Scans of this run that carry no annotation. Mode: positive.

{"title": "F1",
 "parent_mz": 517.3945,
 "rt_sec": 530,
 "masses": [233.112, 213.146, 174.128, 235.133, 234.120, 247.209, 253.200, 515.077, 225.181, 351.083, 339.186, 479.263, 502.440, 195.139, 433.393, 514.483, 515.382, 152.064, 515.351, 221.134],
 "heights": [100, 34, 31, 30, 26, 26, 23, 21, 17, 17, 16, 16, 16, 14, 14, 14, 14, 13, 11, 7]}

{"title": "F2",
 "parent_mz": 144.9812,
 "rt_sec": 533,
 "masses": [121.967, 144.981],
 "heights": [100, 70]}

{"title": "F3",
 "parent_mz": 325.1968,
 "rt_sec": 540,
 "masses": [325.197, 323.025, 171.118, 306.226, 265.125, 269.113, 203.145, 213.058, 123.106, 267.156, 269.139],
 "heights": [100, 7, 6, 6, 5, 5, 5, 5, 4, 4, 3]}

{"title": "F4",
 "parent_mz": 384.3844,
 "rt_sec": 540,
 "masses": [382.394, 123.114, 139.143, 96.090, 367.399, 95.081, 121.099, 212.194, 251.211, 382.342, 216.184, 366.377, 340.173, 380.937, 338.980, 338.351],
 "heights": [100, 96, 96, 86, 83, 81, 80, 77, 74, 54, 47, 46, 34, 26, 19, 17]}

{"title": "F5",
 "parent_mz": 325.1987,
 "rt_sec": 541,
 "masses": [325.196, 240.171, 323.337, 223.133, 223.171, 288.170, 98.941, 137.133, 323.060, 158.959, 181.125, 281.066, 98.981, 319.396],
 "heights": [100, 7, 6, 6, 5, 5, 4, 4, 4, 4, 4, 2, 2, 2]}

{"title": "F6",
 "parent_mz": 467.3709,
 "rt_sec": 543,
 "masses": [467.365, 393.312, 465.374, 133.084, 297.246, 191.179, 450.230, 144.065, 411.285, 465.472, 410.349, 464.361, 447.435, 117.090],
 "heights": [100, 17, 10, 8, 5, 5, 5, 5, 4, 4, 4, 4, 4, 2]}

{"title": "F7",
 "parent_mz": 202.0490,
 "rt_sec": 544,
 "masses": [130.980, 155.970],
 "heights": [100, 100]}

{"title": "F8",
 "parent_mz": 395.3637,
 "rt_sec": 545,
 "masses": [395.362, 145.097, 105.068, 159.120, 133.103, 289.273, 251.168, 109.105, 81.061, 378.285, 249.268, 135.113, 241.185, 214.152, 275.272, 255.214, 379.245, 137.127, 97.099, 175.128, 227.182, 285.258, 111.113, 152.872, 167.180, 219.223, 248.222, 287.261],
 "heights": [100, 14, 12, 11, 11, 8, 8, 8, 7, 7, 7, 7, 7, 7, 6, 6, 6, 6, 6, 6, 6, 6, 5, 5, 5, 5, 5, 5]}

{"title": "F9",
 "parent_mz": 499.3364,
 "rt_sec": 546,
 "masses": [497.373, 497.324, 298.303, 174.153, 179.148, 200.155, 379.351, 215.104, 479.460, 261.104, 444.348, 373.265, 163.113, 243.102, 215.196, 233.085, 283.287, 462.435, 363.341, 497.727, 281.847],
 "heights": [100, 79, 77, 69, 59, 57, 57, 53, 51, 49, 49, 47, 46, 45, 41, 41, 41, 35, 32, 19, 17]}

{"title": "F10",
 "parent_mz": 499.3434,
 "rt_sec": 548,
 "masses": [499.343, 261.110, 195.134, 226.200, 395.185, 269.258, 318.187, 443.341, 323.286, 497.418, 273.179, 215.148, 497.461, 212.056, 205.142, 483.403, 445.146, 497.382],
 "heights": [100, 26, 22, 19, 17, 17, 17, 16, 15, 15, 15, 14, 11, 11, 8, 7, 6, 6]}

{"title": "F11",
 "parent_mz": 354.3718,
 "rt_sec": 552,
 "masses": [354.367, 88.053, 83.087, 209.202, 222.147, 114.088, 352.202, 228.231],
 "heights": [100, 8, 7, 7, 6, 5, 5, 5]}

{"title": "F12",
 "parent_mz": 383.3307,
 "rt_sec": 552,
 "masses": [383.326, 381.323, 247.227, 149.095, 109.100, 159.108, 247.243, 207.219, 195.157, 381.160, 163.094, 185.136, 381.366, 159.061, 175.120, 296.159, 111.120, 191.181, 325.734],
 "heights": [100, 28, 27, 26, 25, 25, 24, 19, 17, 16, 16, 16, 16, 13, 13, 13, 12, 11, 11]}

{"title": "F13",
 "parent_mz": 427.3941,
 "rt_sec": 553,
 "masses": [95.083, 425.378, 409.380, 175.146, 109.107, 203.180, 125.128, 177.170, 187.098, 272.258, 243.214, 245.220, 119.081, 155.087, 220.180, 123.091, 221.233, 205.176, 207.169, 259.226, 97.098, 235.206, 232.144, 322.332, 215.161, 409.289, 259.165, 135.115],
 "heights": [100, 61, 53, 49, 48, 45, 40, 40, 40, 39, 38, 37, 35, 33, 33, 32, 32, 31, 31, 31, 31, 30, 29, 29, 28, 28, 27, 27]}

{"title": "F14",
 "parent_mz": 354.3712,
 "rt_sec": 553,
 "masses": [354.367, 352.156, 352.328, 230.127, 352.220, 139.076, 102.091],
 "heights": [100, 7, 5, 5, 5, 4, 2]}

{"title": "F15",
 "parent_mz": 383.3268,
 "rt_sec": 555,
 "masses": [383.329, 147.121, 97.102, 381.374, 98.111, 167.153, 157.099, 197.126, 199.092, 247.241, 139.152, 237.151, 381.260, 177.160, 225.159, 280.223, 381.060, 381.122, 165.134, 368.385, 183.094],
 "heights": [100, 10, 9, 7, 6, 6, 6, 6, 5, 5, 5, 5, 5, 5, 5, 5, 5, 4, 4, 3, 1]}

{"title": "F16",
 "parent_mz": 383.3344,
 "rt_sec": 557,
 "masses": [383.329, 191.183, 261.154, 251.206, 93.075, 195.043, 381.266, 338.332, 247.206, 365.320, 381.306],
 "heights": [100, 10, 8, 7, 7, 6, 5, 5, 4, 4, 3]}

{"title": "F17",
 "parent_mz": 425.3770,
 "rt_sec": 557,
 "masses": [180.987, 233.185, 205.198, 311.132, 161.137, 203.173, 237.050, 111.081, 213.129, 293.108, 151.105, 245.200, 349.976, 107.084, 207.211, 423.276, 219.170, 423.303, 423.384, 229.198, 245.217, 191.175, 313.254, 381.294, 217.204, 312.260, 111.117, 134.987],
 "heights": [100, 26, 22, 22, 20, 20, 20, 18, 18, 18, 17, 16, 16, 16, 15, 15, 14, 14, 14, 13, 13, 13, 13, 13, 12, 12, 12, 12]}

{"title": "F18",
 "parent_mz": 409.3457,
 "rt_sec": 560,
 "masses": [407.370, 217.178, 147.084, 163.116, 191.179, 169.188, 389.358, 211.206, 148.069, 147.066, 200.146, 97.088, 109.098, 339.106, 135.114, 229.190, 173.091, 251.175, 407.319, 111.122, 163.143, 105.067, 365.296, 275.230, 388.405],
 "heights": [100, 84, 81, 66, 65, 63, 62, 60, 59, 53, 53, 51, 51, 51, 50, 48, 45, 45, 45, 44, 34, 33, 33, 29, 21]}

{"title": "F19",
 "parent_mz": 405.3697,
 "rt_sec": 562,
 "masses": [181.122, 91.061, 125.131, 98.985, 181.101, 265.197, 139.073, 167.112, 209.143, 163.066, 403.294, 389.066, 238.193, 238.158, 279.219],
 "heights": [100, 66, 57, 56, 49, 47, 46, 45, 45, 39, 35, 31, 21, 17, 14]}

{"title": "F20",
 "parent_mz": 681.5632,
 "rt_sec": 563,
 "masses": [681.561, 365.131, 337.103, 679.539, 365.095, 366.139, 338.099, 279.204, 307.266, 283.208, 485.258, 679.442, 678.560, 335.220, 337.019, 284.260, 443.334, 636.525, 285.267, 389.182, 283.144, 339.263, 342.303, 235.172, 317.202, 154.812, 378.250, 678.487],
 "heights": [100, 41, 27, 27, 19, 15, 6, 5, 5, 5, 5, 5, 4, 4, 4, 4, 4, 3, 3, 3, 3, 3, 3, 3, 3, 3, 3, 3]}

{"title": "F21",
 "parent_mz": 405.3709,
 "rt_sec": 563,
 "masses": [405.367, 233.176, 175.153, 209.138, 167.104, 223.172, 155.098, 177.101, 314.907, 163.079, 338.103, 341.800, 383.037, 189.153, 210.856, 366.959, 105.998, 337.107],
 "heights": [100, 31, 28, 24, 22, 22, 21, 20, 18, 17, 14, 12, 11, 11, 10, 10, 8, 7]}

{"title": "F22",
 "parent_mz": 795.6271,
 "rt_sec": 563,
 "masses": [795.625, 195.007, 227.197, 231.158, 175.122, 793.593, 792.553, 309.284, 184.077, 442.306, 385.110, 425.236, 283.260, 293.108, 603.496, 292.195, 127.109, 465.290, 101.098, 274.163, 390.220, 443.321, 405.235, 355.245, 228.206, 115.079, 443.363, 273.178],
 "heights": [100, 14, 14, 6, 6, 6, 6, 6, 5, 5, 4, 4, 4, 4, 4, 4, 4, 4, 3, 3, 3, 3, 3, 3, 3, 3, 3, 3]}

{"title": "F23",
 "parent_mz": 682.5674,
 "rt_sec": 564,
 "masses": [682.573, 365.133, 680.540, 337.105, 679.535, 366.139, 679.486, 365.055, 337.069, 307.256, 157.099, 309.271, 401.222, 422.353, 149.064, 338.118, 679.596, 274.245, 294.177, 202.126, 109.099, 267.109, 379.231, 425.244, 644.447, 367.150, 175.131, 366.033],
 "heights": [100, 92, 37, 35, 27, 25, 23, 18, 12, 11, 9, 8, 8, 7, 7, 7, 7, 7, 7, 7, 7, 6, 6, 6, 6, 6, 6, 6]}

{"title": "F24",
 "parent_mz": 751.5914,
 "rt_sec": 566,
 "masses": [227.203, 749.610, 262.241, 283.267, 227.171, 577.496, 748.620, 391.367, 119.091, 738.587, 749.560, 309.278, 578.488, 411.363, 272.251, 572.528, 748.488, 245.225, 251.261, 228.205, 179.155, 422.396, 730.657, 135.121, 243.182, 266.249, 734.445, 277.178],
 "heights": [100, 58, 52, 51, 46, 45, 42, 39, 37, 36, 35, 34, 34, 32, 31, 31, 31, 30, 30, 29, 29, 29, 29, 28, 26, 26, 26, 26]}

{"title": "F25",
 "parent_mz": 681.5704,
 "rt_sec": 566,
 "masses": [365.134, 337.105, 679.547, 338.107, 366.134, 678.517, 337.069, 109.101, 295.099, 279.224, 283.265, 365.043, 664.538, 175.128, 221.155, 380.243, 337.045, 678.435, 379.241, 678.612, 285.269, 563.415, 112.114, 455.282, 309.273, 367.131, 396.275, 239.194],
 "heights": [100, 51, 37, 24, 23, 13, 11, 8, 8, 8, 7, 7, 7, 6, 6, 6, 6, 6, 6, 6, 6, 6, 6, 6, 6, 5, 5, 5]}

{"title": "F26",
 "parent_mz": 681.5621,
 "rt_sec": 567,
 "masses": [681.556, 365.133, 679.547, 337.096, 679.481, 365.065, 366.126, 366.140, 338.119, 678.541, 424.321, 366.093, 338.082, 213.079, 285.276, 399.314, 309.174, 379.243, 267.160, 295.112, 215.124, 679.405, 354.228, 276.145, 243.140, 325.250, 362.244, 367.111],
 "heights": [100, 34, 20, 15, 8, 6, 5, 4, 4, 4, 4, 4, 4, 3, 3, 3, 3, 3, 3, 3, 3, 3, 3, 2, 2, 2, 2, 2]}

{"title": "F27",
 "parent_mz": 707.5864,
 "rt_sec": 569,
 "masses": [707.576, 365.134, 227.194, 283.261, 233.176, 175.136, 117.092, 366.132, 705.512, 115.073, 412.370, 705.632, 234.083, 407.301, 191.142, 262.201, 108.078, 118.096, 175.111, 234.169, 279.194, 411.376, 112.061, 466.506, 547.434, 527.395, 99.081, 363.267],
 "heights": [100, 31, 18, 17, 16, 16, 8, 8, 8, 7, 7, 6, 6, 6, 6, 6, 6, 6, 5, 5, 5, 5, 5, 5, 5, 5, 5, 5]}

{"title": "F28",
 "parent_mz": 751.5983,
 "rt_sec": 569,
 "masses": [751.604, 227.203, 309.273, 423.368, 747.652, 310.274, 577.539, 577.502, 269.228, 263.263, 329.242, 283.266, 289.217, 295.204, 411.366, 589.506, 227.171, 159.126, 519.443, 255.108, 749.567, 262.245, 296.196, 192.158, 241.213, 165.073, 250.254, 215.175],
 "heights": [100, 9, 5, 5, 4, 4, 4, 4, 4, 4, 3, 3, 3, 3, 3, 3, 3, 3, 3, 3, 3, 3, 2, 2, 2, 2, 2, 2]}

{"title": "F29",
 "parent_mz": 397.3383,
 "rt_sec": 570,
 "masses": [397.339, 395.317, 395.364, 247.241, 198.216, 288.248, 339.287, 395.219, 189.147, 175.159, 391.963, 91.053, 187.147, 180.122, 329.336, 97.104, 173.126, 379.338, 215.179, 247.196, 241.186, 297.268, 289.282, 176.140, 327.283, 315.270, 159.119, 337.084],
 "heights": [100, 56, 46, 32, 24, 24, 24, 24, 23, 22, 21, 19, 19, 17, 16, 16, 16, 16, 15, 15, 15, 15, 14, 14, 14, 13, 12, 10]}

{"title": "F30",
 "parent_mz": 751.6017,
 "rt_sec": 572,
 "masses": [751.597, 577.518, 309.277, 262.254, 730.596, 578.508, 311.293, 748.659, 269.242, 291.186, 207.094, 191.180, 577.450, 541.932, 265.247, 453.373, 713.977, 353.127, 579.513, 447.325, 296.950, 443.362, 242.167, 734.547, 337.258, 747.677, 221.212, 327.172],
 "heights": [100, 11, 8, 7, 5, 4, 4, 4, 3, 3, 3, 3, 3, 3, 2, 2, 2, 2, 2, 2, 2, 2, 2, 2, 2, 2, 2, 2]}

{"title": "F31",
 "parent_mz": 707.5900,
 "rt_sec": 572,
 "masses": [365.135, 227.198, 283.257, 117.093, 175.139, 309.249, 291.268, 704.624, 366.146, 205.078, 680.439, 108.086, 227.164, 284.268, 261.184, 427.259, 705.498, 221.014, 366.065, 617.476, 649.383, 705.601, 115.118, 177.116, 705.549, 309.273, 275.105, 167.099],
 "heights": [100, 67, 43, 42, 31, 27, 24, 24, 22, 21, 20, 20, 19, 19, 18, 17, 17, 17, 17, 17, 17, 17, 17, 16, 16, 15, 15, 15]}

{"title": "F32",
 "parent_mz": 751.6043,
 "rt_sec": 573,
 "masses": [751.607, 577.507, 748.641, 310.284, 578.525, 577.558, 577.461, 283.180, 748.599, 123.117, 322.289, 173.117, 231.144, 469.357, 469.262, 157.093, 351.216, 711.965, 747.654, 227.203, 650.081, 692.586, 312.296, 748.118, 283.263, 303.192, 424.384, 262.244],
 "heights": [100, 8, 7, 6, 5, 4, 4, 3, 3, 3, 3, 3, 3, 3, 3, 3, 2, 2, 2, 2, 2, 2, 2, 2, 2, 2, 2, 2]}

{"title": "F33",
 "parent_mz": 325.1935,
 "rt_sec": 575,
 "masses": [307.192, 269.137, 307.246, 309.226, 211.077, 265.142, 322.065, 323.061],
 "heights": [100, 84, 79, 66, 59, 51, 26, 24]}

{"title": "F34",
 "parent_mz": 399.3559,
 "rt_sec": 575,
 "masses": [97.064, 109.061, 149.063, 110.073, 289.295, 241.197, 397.353, 397.436, 219.187, 172.107, 177.118, 339.306, 271.244, 257.221, 381.391, 135.113, 217.164, 364.322, 381.342, 303.287, 149.135, 337.072, 205.192],
 "heights": [100, 69, 66, 55, 51, 50, 44, 44, 42, 41, 39, 36, 35, 34, 33, 31, 28, 26, 26, 24, 21, 20, 13]}

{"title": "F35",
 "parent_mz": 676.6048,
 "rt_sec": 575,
 "masses": [283.264, 365.137, 676.607, 337.107, 284.265, 366.136, 284.252, 365.075, 338.108, 399.298, 243.081, 284.195, 313.216, 273.223, 293.188, 395.310, 271.248, 282.905, 117.098, 337.026, 338.056, 563.290, 165.136, 261.167, 285.248, 183.121, 172.874, 659.577],
 "heights": [100, 55, 30, 28, 21, 20, 17, 11, 10, 8, 7, 7, 6, 6, 6, 6, 6, 6, 5, 5, 5, 5, 5, 5, 5, 5, 4, 4]}

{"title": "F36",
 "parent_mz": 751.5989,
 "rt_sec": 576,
 "masses": [751.600, 577.506, 309.209, 736.671, 577.549, 295.266, 575.530, 749.055, 749.649, 262.242, 333.285, 749.559, 310.262, 216.142, 269.255, 344.210, 179.146, 430.291, 578.425, 159.114, 245.232, 315.305, 193.130, 279.229, 574.548, 736.565, 97.098, 262.211],
 "heights": [100, 13, 6, 4, 4, 4, 4, 4, 4, 4, 4, 4, 4, 4, 4, 4, 4, 4, 4, 4, 4, 3, 3, 3, 3, 3, 3, 3]}

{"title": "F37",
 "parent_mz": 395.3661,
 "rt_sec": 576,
 "masses": [337.109, 107.089, 81.072, 175.141, 175.125, 271.179, 379.320, 145.110, 275.278, 393.220, 209.188, 334.295, 338.112, 92.056, 357.197, 181.188, 171.140, 97.088],
 "heights": [100, 38, 35, 35, 32, 30, 28, 27, 27, 26, 25, 24, 23, 23, 22, 21, 11, 7]}

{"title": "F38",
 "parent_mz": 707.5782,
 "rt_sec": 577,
 "masses": [707.577, 365.138, 227.201, 705.619, 337.116, 366.146, 309.290, 117.087, 189.161, 704.590, 311.308, 427.348, 705.536, 310.269, 324.238, 109.063, 183.047, 366.120, 373.318, 283.228, 425.306, 209.117, 704.646, 317.224, 298.232, 361.229, 686.524, 384.725],
 "heights": [100, 36, 7, 7, 6, 5, 5, 5, 5, 5, 5, 5, 4, 4, 4, 4, 4, 4, 4, 4, 4, 4, 4, 3, 3, 3, 3, 3]}

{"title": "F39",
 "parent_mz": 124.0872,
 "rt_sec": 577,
 "masses": [124.088, 124.062, 123.085, 123.059],
 "heights": [100, 12, 8, 4]}

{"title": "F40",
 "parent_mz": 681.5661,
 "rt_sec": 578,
 "masses": [681.564, 365.135, 337.108, 366.140, 679.558, 338.107, 401.227, 309.285, 284.194, 267.160, 265.255, 365.052, 131.097, 439.206, 109.061, 367.147, 369.169, 285.223, 283.256, 646.440, 273.215, 425.310, 284.269, 161.119, 678.558, 679.373, 125.076, 251.167],
 "heights": [100, 34, 13, 12, 5, 5, 3, 3, 3, 2, 2, 2, 2, 2, 2, 2, 2, 2, 2, 2, 2, 2, 2, 2, 2, 2, 2, 2]}

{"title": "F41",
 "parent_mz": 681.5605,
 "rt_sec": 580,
 "masses": [681.564, 365.129, 337.109, 366.139, 309.287, 679.547, 401.236, 679.595, 337.030, 338.072, 197.193, 379.244, 427.307, 295.103, 369.248, 677.644, 117.082, 370.320, 123.121, 634.425, 279.138, 551.495, 383.381, 371.248, 315.213, 282.280, 359.026, 379.212],
 "heights": [100, 42, 21, 16, 7, 6, 6, 5, 3, 3, 3, 3, 3, 2, 2, 2, 2, 2, 2, 2, 2, 2, 2, 2, 2, 2, 2, 2]}

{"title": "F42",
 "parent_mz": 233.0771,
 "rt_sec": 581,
 "masses": [233.077, 214.137],
 "heights": [100, 14]}

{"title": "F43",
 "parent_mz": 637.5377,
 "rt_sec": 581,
 "masses": [637.539, 337.115, 95.093, 124.085, 265.198, 293.211, 309.266, 269.100, 338.114, 423.299, 634.573, 364.258, 325.179, 338.089, 289.255, 317.314, 423.364, 189.086, 335.244, 634.459, 261.172, 262.229, 410.378, 381.185, 325.120, 371.228, 326.203, 634.517],
 "heights": [100, 9, 5, 4, 4, 4, 4, 3, 3, 3, 3, 3, 3, 3, 3, 3, 3, 3, 3, 3, 3, 3, 3, 2, 2, 2, 2, 2]}

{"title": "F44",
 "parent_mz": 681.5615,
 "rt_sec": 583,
 "masses": [681.561, 365.129, 337.099, 338.106, 309.278, 339.102, 679.545, 366.134, 678.486, 337.051, 364.151, 678.587, 283.264, 315.277, 446.239, 163.093, 265.246, 201.131, 363.243, 310.127, 666.673, 183.108, 227.199, 378.322, 639.576, 117.095, 124.088, 284.276],
 "heights": [100, 33, 15, 7, 6, 5, 5, 4, 3, 3, 3, 3, 3, 3, 3, 3, 3, 2, 2, 2, 2, 2, 2, 2, 2, 2, 2, 2]}

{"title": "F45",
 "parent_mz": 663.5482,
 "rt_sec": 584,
 "masses": [663.551, 443.292, 284.264, 648.570, 327.077, 365.142, 551.325, 283.256, 277.233, 383.316, 443.340, 263.855, 389.284, 405.240, 654.370, 277.188, 306.226, 552.302, 153.151, 284.211, 348.252, 660.483, 407.385, 261.109, 328.088, 441.302, 649.555, 661.519],
 "heights": [100, 6, 6, 6, 5, 5, 5, 5, 5, 5, 4, 4, 4, 4, 3, 3, 3, 3, 3, 3, 3, 3, 3, 3, 3, 3, 3, 3]}

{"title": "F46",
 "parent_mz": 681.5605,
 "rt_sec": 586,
 "masses": [681.561, 365.134, 337.106, 366.138, 679.596, 338.111, 367.140, 679.555, 365.076, 309.277, 284.276, 365.018, 423.243, 678.607, 233.174, 178.130, 678.397, 679.434],
 "heights": [100, 40, 22, 9, 4, 3, 3, 3, 3, 2, 2, 2, 2, 2, 2, 2, 2, 2]}

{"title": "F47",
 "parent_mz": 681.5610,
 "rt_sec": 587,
 "masses": [681.563, 365.135, 337.105, 366.147, 679.523, 367.146, 338.110, 679.486, 379.237, 251.039, 253.186, 309.262, 174.094],
 "heights": [100, 66, 39, 8, 5, 4, 4, 3, 3, 3, 3, 3, 3]}

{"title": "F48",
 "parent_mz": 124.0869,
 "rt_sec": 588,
 "masses": [124.085],
 "heights": [100]}

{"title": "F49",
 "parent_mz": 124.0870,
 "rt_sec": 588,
 "masses": [124.086, 124.058, 123.094, 123.071],
 "heights": [100, 14, 2, 1]}

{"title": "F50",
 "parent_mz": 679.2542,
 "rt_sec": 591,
 "masses": [365.136, 337.102, 283.264, 366.129, 338.111, 367.138, 676.561, 283.226, 677.594, 676.502],
 "heights": [100, 31, 28, 20, 12, 8, 7, 6, 5, 4]}

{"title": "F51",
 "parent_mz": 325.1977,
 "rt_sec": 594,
 "masses": [325.195, 261.893, 323.136, 269.129, 208.959, 280.849],
 "heights": [100, 4, 4, 3, 2, 1]}

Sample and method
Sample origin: Homo sapiens
Instrument: maXis
This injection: method: reverse phase C18, positive ESI, maXis II; treatment: decomposition of donor body outdoors; material: skin swab; clinical group: deceased; extract: 80% methanol
Dataset: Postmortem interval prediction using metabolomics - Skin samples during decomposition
